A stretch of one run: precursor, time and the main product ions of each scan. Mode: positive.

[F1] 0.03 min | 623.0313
mass/charge	Abundance
353.957	21
373.960	16
393.971	23
395.962	16
413.974	18
415.977	38
455.989	28
475.993	30
477.992	37
540.007	100
541.017	18
558.014	38
602.013	17
623.030	97

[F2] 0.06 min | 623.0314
mass/charge	Abundance
244.927	17
351.960	14
393.969	27
413.978	14
414.953	17
415.967	15
435.977	16
457.976	14
475.999	22
477.988	62
540.006	86
541.008	18
558.015	38
623.030	100

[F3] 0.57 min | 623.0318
mass/charge	Abundance
247.933	13
331.953	15
333.947	14
393.973	28
413.976	17
414.949	13
415.974	13
455.989	20
475.997	19
477.987	39
540.007	63
541.005	20
558.016	24
623.034	100

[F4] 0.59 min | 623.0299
mass/charge	Abundance
96.925	13
186.969	15
289.938	19
351.954	19
393.968	26
413.980	18
415.966	17
455.986	40
475.990	32
477.985	43
538.004	13
540.007	56
558.016	20
623.034	100

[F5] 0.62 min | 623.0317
mass/charge	Abundance
125.992	14
290.925	12
351.956	14
393.969	21
395.969	14
413.982	20
415.972	14
455.984	19
475.997	17
477.990	19
540.005	100
541.001	31
558.015	17
623.034	77

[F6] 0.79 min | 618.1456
mass/charge	Abundance
166.987	21
186.960	21
201.085	21
231.043	21
267.143	21
290.855	23
354.940	26
393.965	27
413.977	23
475.988	45
477.990	30
540.004	100
540.088	25
558.015	64

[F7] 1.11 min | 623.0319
mass/charge	Abundance
291.930	10
331.957	12
353.963	13
391.967	12
393.974	14
455.986	14
457.979	13
475.994	20
477.989	30
540.007	80
541.008	19
558.022	17
621.415	12
623.030	100

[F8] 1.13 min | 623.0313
mass/charge	Abundance
331.953	37
374.058	18
392.996	21
393.970	22
414.962	19
415.972	19
416.963	20
455.988	42
457.978	18
475.998	33
477.990	34
540.005	100
558.013	86
623.034	78

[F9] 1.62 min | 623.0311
mass/charge	Abundance
274.935	11
311.953	13
316.950	14
351.954	12
353.961	17
413.977	17
415.975	16
455.987	20
475.995	16
477.988	36
540.004	100
541.008	13
558.012	24
623.028	87

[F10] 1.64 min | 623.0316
mass/charge	Abundance
227.992	16
289.945	24
331.952	19
393.975	32
415.964	27
475.991	24
477.989	48
494.000	19
513.285	16
540.005	87
541.014	16
558.016	67
620.606	17
623.031	100

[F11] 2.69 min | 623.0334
mass/charge	Abundance
205.107	17
243.947	20
250.918	16
352.024	17
391.973	19
393.967	25
415.974	18
455.985	24
458.057	17
475.992	19
477.990	78
540.004	97
558.013	27
623.030	100

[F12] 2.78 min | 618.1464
mass/charge	Abundance
142.992	22
168.002	28
231.095	23
284.889	22
331.952	23
351.956	24
410.930	22
455.992	26
458.001	33
475.994	29
477.990	72
496.550	23
540.004	100
558.014	30

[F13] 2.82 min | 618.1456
mass/charge	Abundance
205.116	26
232.926	26
342.051	31
360.060	33
399.112	46
413.977	27
414.035	33
416.967	29
455.990	53
477.985	100
540.007	64
558.006	45
558.039	29
618.145	30

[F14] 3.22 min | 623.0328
mass/charge	Abundance
106.048	19
171.122	21
208.972	26
269.930	26
393.972	32
413.241	58
413.986	22
416.263	20
455.996	24
477.985	74
540.006	100
541.012	24
558.014	37
623.034	79

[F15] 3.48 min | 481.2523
mass/charge	Abundance
112.116	7
129.106	7
129.945	7
139.035	23
147.076	8
239.003	6
252.121	100
253.123	23
302.029	6
312.095	7
312.942	6
328.070	6
352.092	6
431.122	7

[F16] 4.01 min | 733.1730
mass/charge	Abundance
173.086	11
256.914	13
301.985	66
317.995	13
319.993	100
320.993	19
321.988	10
363.963	43
364.966	16
530.514	10
551.029	58
552.031	20
553.028	15
644.048	10

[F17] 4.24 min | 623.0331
mass/charge	Abundance
289.940	27
309.957	23
333.943	20
393.972	34
395.957	19
415.972	21
455.988	28
475.998	24
477.988	29
540.008	82
542.010	27
558.015	44
559.020	19
623.034	100

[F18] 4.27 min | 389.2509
mass/charge	Abundance
102.090	16
110.099	16
130.067	11
131.001	12
149.022	30
164.201	16
199.089	14
202.067	12
205.131	32
233.192	23
282.167	12
294.993	14
387.227	13
389.249	100

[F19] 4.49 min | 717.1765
mass/charge	Abundance
188.072	49
230.111	11
293.957	16
302.956	11
319.990	14
347.966	25
348.974	44
399.192	14
531.124	11
533.042	14
534.041	11
535.034	100
536.033	38
537.034	13

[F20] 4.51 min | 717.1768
mass/charge	Abundance
129.070	7
188.074	30
188.969	8
189.075	9
302.985	11
317.993	7
348.977	16
349.971	9
464.006	13
464.055	6
533.036	7
535.035	100
536.038	39
537.034	28

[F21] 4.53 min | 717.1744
mass/charge	Abundance
188.073	52
202.033	10
294.962	10
303.985	10
313.990	13
348.976	26
349.977	15
350.964	12
365.983	17
491.047	14
534.034	10
535.035	100
536.043	62
537.042	19

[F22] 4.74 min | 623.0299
mass/charge	Abundance
191.954	9
255.107	10
287.951	16
331.949	24
393.972	14
413.981	13
434.965	10
455.990	24
475.996	10
477.992	26
540.008	72
541.007	16
558.014	16
623.034	100

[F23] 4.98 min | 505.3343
mass/charge	Abundance
160.038	12
191.120	14
192.844	13
215.065	10
229.981	9
271.158	13
277.045	13
329.194	10
345.162	13
356.961	10
359.240	10
410.841	12
458.990	14
505.337	100

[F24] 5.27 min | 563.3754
mass/charge	Abundance
124.080	11
143.032	7
145.993	8
166.066	9
213.127	9
220.146	12
256.936	10
269.863	12
282.084	9
294.183	15
320.872	9
356.980	12
401.176	9
563.373	100

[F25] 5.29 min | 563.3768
mass/charge	Abundance
154.939	12
164.928	9
217.078	10
237.071	9
246.127	11
251.179	12
267.117	10
369.081	10
432.113	12
473.190	9
527.264	9
529.380	12
545.796	10
563.376	100

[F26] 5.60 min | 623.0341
mass/charge	Abundance
155.069	10
290.928	12
331.951	14
393.975	26
395.963	10
415.965	15
456.989	12
475.999	19
477.993	20
540.002	47
558.027	10
621.418	100
621.529	9
623.031	67

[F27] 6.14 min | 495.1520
mass/charge	Abundance
125.094	13
135.077	16
165.130	11
202.104	11
213.087	11
216.130	11
240.138	16
241.137	11
246.127	12
263.065	12
265.039	12
301.170	13
437.194	100
438.197	43

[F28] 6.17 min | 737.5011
mass/charge	Abundance
115.035	10
135.006	11
154.808	11
155.000	11
184.085	11
186.086	12
437.194	94
438.195	25
471.017	11
503.109	11
645.014	11
718.983	10
735.952	12
737.505	100

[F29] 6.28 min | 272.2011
mass/charge	Abundance
158.063	8
158.988	4
159.068	100
160.071	12
168.080	10
172.076	52
173.081	12
174.083	6
184.075	40
185.083	14
186.090	12
187.087	5
270.186	8
272.201	77

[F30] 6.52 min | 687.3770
mass/charge	Abundance
143.933	7
187.143	7
190.124	7
192.853	8
271.122	8
280.144	7
323.171	9
335.151	20
336.164	9
353.165	26
363.219	7
409.191	100
410.191	26
410.231	12

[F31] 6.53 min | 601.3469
mass/charge	Abundance
104.107	3
213.148	4
282.276	4
301.179	6
317.382	3
321.176	5
322.270	14
323.159	100
323.281	4
324.163	29
325.162	6
357.205	3
483.253	4
542.313	3

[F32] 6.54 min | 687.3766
mass/charge	Abundance
104.104	9
282.278	13
301.142	9
335.163	24
335.358	9
336.159	10
338.085	11
353.162	18
355.206	9
370.197	10
371.159	11
371.249	10
409.188	100
410.190	31

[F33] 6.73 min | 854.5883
mass/charge	Abundance
167.030	28
176.138	36
205.156	32
296.161	27
313.326	30
486.887	30
498.256	25
518.327	29
533.123	25
541.264	25
677.388	31
817.059	26
852.582	39
854.585	100

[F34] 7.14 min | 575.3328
mass/charge	Abundance
133.066	11
240.142	10
299.162	100
299.317	16
300.164	20
301.145	10
301.172	10
317.168	22
340.180	9
363.185	10
406.914	10
408.817	9
469.311	11
479.176	10

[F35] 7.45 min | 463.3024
mass/charge	Abundance
110.032	8
111.041	8
123.090	8
179.145	7
186.083	9
197.074	8
199.094	9
223.144	7
228.978	9
266.299	7
375.012	7
401.327	9
406.268	10
463.305	100

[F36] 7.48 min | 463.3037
mass/charge	Abundance
111.039	14
127.036	12
169.095	18
181.125	14
199.093	15
259.162	12
260.101	13
269.151	12
343.230	13
360.331	12
403.229	12
430.243	12
456.268	11
463.303	100

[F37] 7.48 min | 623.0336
mass/charge	Abundance
143.113	29
184.075	35
245.939	29
263.091	27
265.949	32
315.190	27
318.012	29
361.248	28
393.961	35
455.986	54
457.988	55
477.989	47
540.007	95
623.032	100

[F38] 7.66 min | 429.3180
mass/charge	Abundance
151.110	9
163.108	10
170.097	9
172.060	9
184.074	11
219.095	10
242.278	10
253.165	11
302.167	11
313.052	11
321.218	9
354.326	11
427.218	9
429.317	100

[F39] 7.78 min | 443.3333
mass/charge	Abundance
102.091	16
165.084	27
165.127	17
181.119	20
193.087	16
283.265	59
295.207	18
300.289	19
340.317	22
341.324	34
353.231	20
382.238	17
385.182	18
443.334	100

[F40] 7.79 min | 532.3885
mass/charge	Abundance
97.066	25
144.076	29
239.132	27
242.284	24
245.005	27
269.109	25
297.226	32
298.167	24
370.170	27
400.197	25
473.151	32
483.359	25
513.236	25
532.389	100

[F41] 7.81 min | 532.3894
mass/charge	Abundance
95.079	36
108.083	83
115.089	42
117.088	66
123.115	49
148.062	35
193.143	37
290.212	37
291.223	45
341.718	35
345.174	43
479.142	37
530.330	35
532.386	100

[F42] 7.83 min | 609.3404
mass/charge	Abundance
108.054	6
149.137	5
153.199	5
184.072	8
205.096	7
211.078	7
315.173	6
333.214	5
337.235	5
341.323	5
482.800	6
606.438	5
607.315	6
609.342	100

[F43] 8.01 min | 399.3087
mass/charge	Abundance
123.077	11
124.999	12
127.171	12
130.047	12
140.090	12
167.074	13
213.174	11
217.104	11
228.984	13
285.106	18
334.259	11
395.704	12
397.235	18
399.309	100

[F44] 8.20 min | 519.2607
mass/charge	Abundance
125.074	16
151.022	13
171.119	13
181.026	17
184.069	14
250.172	14
270.170	14
329.143	15
333.333	14
352.327	13
384.355	14
403.089	14
462.262	14
519.259	100

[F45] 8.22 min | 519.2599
mass/charge	Abundance
91.055	12
102.002	14
122.062	11
124.074	11
184.063	10
187.053	13
245.189	11
283.187	12
299.076	10
363.169	12
364.175	11
367.219	10
505.323	11
519.261	100

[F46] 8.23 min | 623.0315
mass/charge	Abundance
109.064	29
181.085	22
264.268	30
280.147	24
347.200	22
395.249	24
413.989	33
456.983	30
477.994	49
519.250	24
540.005	71
558.008	29
558.042	24
623.036	100

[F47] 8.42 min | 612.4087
mass/charge	Abundance
117.093	27
157.100	16
175.132	37
186.123	43
233.183	16
238.070	15
371.241	18
387.228	19
389.254	14
447.295	15
505.334	38
563.374	17
609.358	14
612.403	100

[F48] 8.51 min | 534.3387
mass/charge	Abundance
74.051	7
132.106	8
161.967	6
219.177	7
221.118	7
264.261	9
282.278	21
307.104	11
335.219	10
363.171	7
401.219	7
422.211	41
423.223	13
534.339	100

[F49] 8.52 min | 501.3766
mass/charge	Abundance
105.031	14
169.052	13
179.029	12
179.071	16
198.144	13
221.047	25
224.947	14
239.060	13
241.075	22
254.146	13
262.204	13
283.230	16
383.085	13
501.377	100

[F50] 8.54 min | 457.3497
mass/charge	Abundance
108.093	7
121.100	7
127.043	8
145.060	7
153.091	6
177.084	7
182.105	6
199.052	8
239.221	10
355.198	7
395.352	6
418.267	7
449.448	7
457.351	100

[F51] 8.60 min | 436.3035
mass/charge	Abundance
80.952	12
121.061	18
145.063	11
159.116	13
175.000	15
177.134	11
184.076	10
200.136	12
212.053	25
233.072	14
278.178	12
324.176	70
420.193	13
436.301	100

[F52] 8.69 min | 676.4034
mass/charge	Abundance
184.076	12
249.111	18
260.170	13
261.166	12
288.155	13
303.233	17
306.171	34
326.182	12
336.221	12
504.255	12
556.367	15
616.383	26
617.384	13
676.404	100

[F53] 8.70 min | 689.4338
mass/charge	Abundance
136.059	17
184.070	20
219.177	22
247.104	18
280.124	17
283.123	16
377.322	17
388.223	21
427.190	17
551.502	23
607.433	20
629.413	30
630.405	38
689.440	100

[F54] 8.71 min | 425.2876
mass/charge	Abundance
112.081	8
128.085	8
133.103	8
149.020	8
171.140	7
176.106	8
184.949	8
186.154	10
194.122	8
237.074	8
260.159	8
264.276	9
423.281	11
425.288	100

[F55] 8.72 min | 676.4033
mass/charge	Abundance
178.879	17
184.071	17
242.123	13
260.167	33
269.116	16
289.164	25
306.165	38
307.169	18
328.136	14
358.221	14
410.229	14
537.516	15
616.385	37
676.403	100

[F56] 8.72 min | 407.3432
mass/charge	Abundance
82.050	10
129.088	9
174.992	8
182.087	11
182.121	8
184.071	31
190.088	11
195.090	8
212.255	8
222.041	9
264.268	19
280.247	9
353.264	8
407.342	100

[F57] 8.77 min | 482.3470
mass/charge	Abundance
107.046	23
121.070	19
145.100	26
149.111	19
162.129	39
163.112	25
180.139	28
181.123	30
190.126	59
191.122	33
208.131	20
236.128	100
237.135	20
254.140	63

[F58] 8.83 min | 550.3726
mass/charge	Abundance
175.129	17
236.141	18
258.147	30
276.126	16
276.161	22
282.281	15
319.180	15
322.159	19
336.181	45
355.073	16
378.226	33
434.286	35
439.258	15
550.373	100

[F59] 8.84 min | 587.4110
mass/charge	Abundance
216.140	13
244.135	27
262.140	17
280.153	22
281.136	21
322.160	18
323.166	14
421.252	100
422.259	38
470.325	19
528.334	15
530.344	17
585.389	39
587.411	39

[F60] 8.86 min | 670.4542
mass/charge	Abundance
117.092	57
157.104	42
175.130	42
177.117	45
186.123	100
252.264	38
283.263	41
305.129	39
361.212	50
379.222	63
389.250	46
393.043	37
561.367	47
607.427	60

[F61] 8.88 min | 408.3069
mass/charge	Abundance
80.946	23
81.018	29
117.072	27
124.999	25
182.087	23
184.073	77
185.092	26
195.091	30
196.098	24
237.141	26
250.175	27
264.265	100
265.265	27
292.787	28

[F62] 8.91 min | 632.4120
mass/charge	Abundance
168.114	11
201.059	10
221.132	10
223.105	13
279.153	10
460.266	19
506.342	12
520.288	23
572.389	17
575.354	15
576.388	13
629.412	13
630.413	20
632.409	100

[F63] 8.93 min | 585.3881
mass/charge	Abundance
189.113	21
237.107	32
244.186	13
271.181	19
293.171	20
309.132	20
317.185	27
335.194	21
421.256	100
422.260	26
473.263	14
525.361	21
583.367	15
585.387	56

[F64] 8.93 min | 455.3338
mass/charge	Abundance
108.105	14
109.062	14
111.117	14
120.079	15
123.115	14
136.082	17
151.076	14
156.139	13
182.054	15
186.073	14
198.996	14
199.091	15
232.123	15
455.332	100

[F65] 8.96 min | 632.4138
mass/charge	Abundance
290.144	4
309.156	4
348.141	6
408.160	4
460.270	21
463.232	5
520.284	12
521.293	6
572.389	18
573.396	16
576.385	4
629.408	5
630.396	5
632.415	100

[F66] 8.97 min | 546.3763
mass/charge	Abundance
151.076	12
235.134	13
276.155	8
277.217	9
286.149	7
322.119	21
322.160	10
377.194	10
378.237	10
434.249	52
435.256	20
543.327	8
543.384	9
546.375	100

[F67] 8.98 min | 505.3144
mass/charge	Abundance
89.076	14
97.105	12
98.022	13
118.083	12
180.107	12
188.109	12
189.108	13
205.170	15
207.065	11
209.121	15
237.114	31
317.184	23
393.188	23
505.315	100

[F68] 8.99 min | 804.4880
mass/charge	Abundance
109.106	5
184.073	100
184.104	6
185.078	10
365.131	5
365.177	5
379.193	5
439.387	5
661.615	8
662.619	6
743.459	7
801.487	12
802.491	9
804.486	51

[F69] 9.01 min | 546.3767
mass/charge	Abundance
148.076	22
189.145	22
255.082	19
296.202	25
304.158	31
332.220	24
337.279	21
376.346	22
432.232	28
434.248	32
490.350	21
543.386	20
544.356	47
546.375	100

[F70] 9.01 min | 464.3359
mass/charge	Abundance
149.106	25
150.097	33
172.018	28
179.101	27
188.108	40
190.124	60
191.106	100
232.129	52
251.147	29
278.139	32
306.207	50
352.210	65
353.224	24
464.330	31

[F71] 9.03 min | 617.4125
mass/charge	Abundance
127.153	15
184.071	17
228.084	18
293.836	14
365.197	15
381.278	25
417.275	15
445.263	19
446.251	20
505.289	30
557.391	14
573.357	15
615.574	17
617.416	100

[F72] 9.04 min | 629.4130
mass/charge	Abundance
263.145	27
283.119	27
290.137	62
308.150	100
335.217	28
348.138	27
421.257	35
460.267	34
463.306	34
572.401	41
573.408	29
586.403	26
627.430	29
629.413	53

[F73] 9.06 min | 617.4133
mass/charge	Abundance
184.073	23
264.156	30
270.153	24
280.173	24
293.170	24
365.195	24
393.162	34
417.277	21
418.267	33
446.240	34
505.290	25
557.395	21
615.582	26
617.413	100

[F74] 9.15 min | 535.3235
mass/charge	Abundance
167.071	49
182.129	23
195.066	38
211.063	31
213.072	68
235.165	24
264.269	100
278.712	20
282.281	45
311.165	21
397.371	22
426.290	22
476.308	21
535.329	83

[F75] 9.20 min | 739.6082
mass/charge	Abundance
164.009	17
184.071	87
193.087	13
313.266	16
381.294	100
382.301	29
391.189	13
503.238	13
601.517	20
603.539	20
683.516	18
736.434	15
736.566	23
737.447	22

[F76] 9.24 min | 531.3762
mass/charge	Abundance
81.996	21
109.050	16
139.075	16
149.060	30
185.085	17
193.050	47
195.066	35
211.059	49
213.074	100
229.068	16
328.292	18
419.253	32
423.194	17
531.380	16

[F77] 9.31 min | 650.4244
mass/charge	Abundance
192.141	29
264.268	65
265.270	40
282.276	22
285.150	23
306.137	25
396.273	43
456.297	26
478.272	43
568.422	27
590.399	100
591.405	39
647.438	33
650.424	95

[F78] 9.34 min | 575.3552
mass/charge	Abundance
195.003	16
293.199	16
338.170	16
348.138	29
359.256	15
403.217	15
460.262	22
461.301	20
462.285	18
463.239	36
531.336	18
572.382	16
573.421	28
575.355	100

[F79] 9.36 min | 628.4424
mass/charge	Abundance
183.062	36
209.079	75
251.087	57
269.104	29
284.148	100
308.149	32
325.167	27
340.178	25
396.275	68
398.284	27
456.292	26
568.415	42
569.414	25
572.391	30

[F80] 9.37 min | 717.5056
mass/charge	Abundance
117.090	19
175.131	19
184.072	32
185.075	7
186.125	19
215.144	14
233.176	11
291.211	7
447.297	8
575.501	13
577.519	100
578.523	29
579.530	26
715.448	16

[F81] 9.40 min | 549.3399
mass/charge	Abundance
139.076	25
167.070	39
183.066	49
185.083	51
209.084	16
265.071	28
376.185	39
379.206	21
411.386	17
437.212	28
438.218	18
489.314	24
491.333	31
549.340	100

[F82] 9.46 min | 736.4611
mass/charge	Abundance
86.092	6
184.072	100
185.075	6
482.310	14
483.316	5
591.541	12
594.435	8
595.429	7
654.455	14
655.457	8
676.430	10
677.438	6
734.561	6
736.456	23

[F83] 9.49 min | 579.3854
mass/charge	Abundance
129.056	11
137.132	12
248.139	12
275.172	11
322.963	12
353.117	19
380.146	12
450.250	14
465.243	35
466.248	25
467.265	29
539.326	28
577.373	36
579.389	100

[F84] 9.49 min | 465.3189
mass/charge	Abundance
113.065	11
137.057	10
141.055	25
141.080	10
147.042	9
165.067	10
171.112	9
177.092	9
351.180	14
353.191	17
429.378	10
444.356	9
463.300	27
465.317	100

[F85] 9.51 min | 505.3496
mass/charge	Abundance
149.021	17
175.048	13
181.127	15
207.134	12
274.958	12
298.354	14
391.378	12
393.224	37
394.229	18
457.276	26
479.246	15
503.281	27
503.374	13
505.350	100

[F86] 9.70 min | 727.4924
mass/charge	Abundance
184.075	32
260.162	16
288.158	17
289.165	12
306.171	23
324.183	17
361.212	36
362.214	20
366.192	21
388.247	48
477.308	12
560.394	16
667.459	12
727.486	100

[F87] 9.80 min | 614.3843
mass/charge	Abundance
149.025	20
167.030	25
203.997	28
267.059	27
291.091	31
307.042	23
344.992	52
346.981	22
457.115	57
458.116	24
569.241	100
570.250	50
571.237	61
572.236	23

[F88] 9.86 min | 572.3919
mass/charge	Abundance
177.086	9
202.122	20
248.126	13
266.137	28
359.237	9
400.245	20
460.269	33
461.299	9
512.369	24
513.372	14
514.376	7
569.433	7
570.421	8
572.391	100

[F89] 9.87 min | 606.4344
mass/charge	Abundance
190.123	29
217.119	27
235.130	59
258.146	31
276.159	85
277.162	32
322.163	50
336.179	80
337.186	32
434.289	70
435.294	32
494.308	51
603.401	27
606.434	100

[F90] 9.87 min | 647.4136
mass/charge	Abundance
223.096	21
235.137	25
260.168	43
264.269	100
265.272	25
280.157	24
281.137	31
282.280	39
283.277	19
344.203	19
539.343	19
644.410	36
645.426	28
647.412	93

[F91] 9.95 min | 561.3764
mass/charge	Abundance
142.033	12
209.116	23
235.138	14
237.111	48
238.117	18
282.279	14
310.314	13
449.255	39
450.253	13
499.353	14
517.401	18
559.380	40
559.520	12
561.376	100

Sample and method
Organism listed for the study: Homo sapiens
MS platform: maXis
Preparation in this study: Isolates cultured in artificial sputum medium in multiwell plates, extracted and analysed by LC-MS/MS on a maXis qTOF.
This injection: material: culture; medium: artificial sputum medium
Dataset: CF Strains ASM Media
MassIVE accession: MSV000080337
